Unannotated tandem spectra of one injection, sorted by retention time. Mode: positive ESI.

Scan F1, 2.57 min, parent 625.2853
{625.2872, 999}; {207.1133, 677}; {120.0813, 359}; {623.2991, 262}; {213.1309, 237}
{235.1099, 237}; {622.3290, 223}; {622.0273, 214}; {520.2574, 207}; {622.2616, 207}

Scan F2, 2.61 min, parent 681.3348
{681.3366, 999}; {136.0749, 374}; {394.2017, 328}; {679.3275, 328}; {102.0566, 321}
{344.1632, 258}; {207.1128, 251}; {226.1619, 240}; {380.1667, 226}; {295.1737, 219}

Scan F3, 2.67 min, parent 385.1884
{385.1893, 999}; {123.0556, 625}; {263.1383, 528}; {155.0836, 395}; {383.2288, 282}
{215.1269, 229}; {268.1679, 199}; {151.9839, 143}; {383.1865, 134}; {139.0501, 125}

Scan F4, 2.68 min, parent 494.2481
{494.2520, 999}; {492.2560, 210}; {178.0887, 193}; {491.2465, 190}; {213.1238, 133}
{214.1104, 118}; {282.1811, 117}; {86.0960, 110}; {247.1423, 109}; {132.1005, 100}

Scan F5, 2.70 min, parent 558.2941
{558.2928, 999}; {556.2933, 201}; {120.0797, 133}; {461.2440, 133}; {555.7435, 89}
{318.1812, 87}; {363.2097, 86}; {129.1005, 75}; {183.1522, 71}; {230.1158, 69}

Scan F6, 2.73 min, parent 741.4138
{741.4136, 999}; {529.2637, 778}; {227.1040, 410}; {199.1094, 306}; {530.2692, 228}
{739.3754, 175}; {426.2367, 129}; {244.1310, 117}; {303.1684, 109}; {371.2081, 107}

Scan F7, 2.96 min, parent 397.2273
{173.1295, 999}; {86.0947, 549}; {397.2311, 546}; {229.1556, 517}; {129.1019, 349}
{201.1272, 282}; {226.1212, 266}; {120.0827, 261}; {136.0780, 234}; {120.0652, 176}

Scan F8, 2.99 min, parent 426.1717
{426.1677, 999}; {116.0715, 460}; {424.1974, 429}; {120.0831, 421}; {136.0747, 410}
{213.1235, 386}; {195.1149, 371}; {102.0536, 285}; {130.0692, 281}; {392.2080, 254}

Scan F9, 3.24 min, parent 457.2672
{231.1767, 999}; {86.0968, 871}; {439.2569, 721}; {197.1313, 601}; {455.2142, 541}
{263.1448, 533}; {421.2411, 533}; {227.1055, 518}; {247.1139, 451}; {169.1372, 428}

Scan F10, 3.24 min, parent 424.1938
{180.1038, 999}; {303.1721, 914}; {196.1379, 229}; {422.1904, 166}; {304.1826, 162}
{377.1444, 132}; {373.1962, 119}; {120.0829, 115}; {421.6739, 111}; {310.1722, 102}

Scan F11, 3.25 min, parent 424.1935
{180.1030, 999}; {303.1723, 854}; {181.1047, 107}; {196.0628, 91}; {377.1434, 87}
{310.1779, 86}; {180.0651, 73}; {150.0894, 70}; {167.0863, 68}; {116.0709, 67}

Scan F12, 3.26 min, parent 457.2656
{181.0979, 999}; {229.1548, 867}; {439.2533, 751}; {209.0943, 743}; {169.1275, 693}
{229.1092, 553}; {197.1311, 545}; {231.1710, 537}; {454.7968, 512}; {136.0710, 504}

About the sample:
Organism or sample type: Mus musculus
Mass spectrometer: maXis
Treatment: high-fat diet
Extract: ethanol-water (9:1)
Genotype: Cd8a knockout
Strain: C57Bl/6
Health: NASH, HCC, CD8KO
Material: feces
Time: 11 months
Antibiotics: none
Method: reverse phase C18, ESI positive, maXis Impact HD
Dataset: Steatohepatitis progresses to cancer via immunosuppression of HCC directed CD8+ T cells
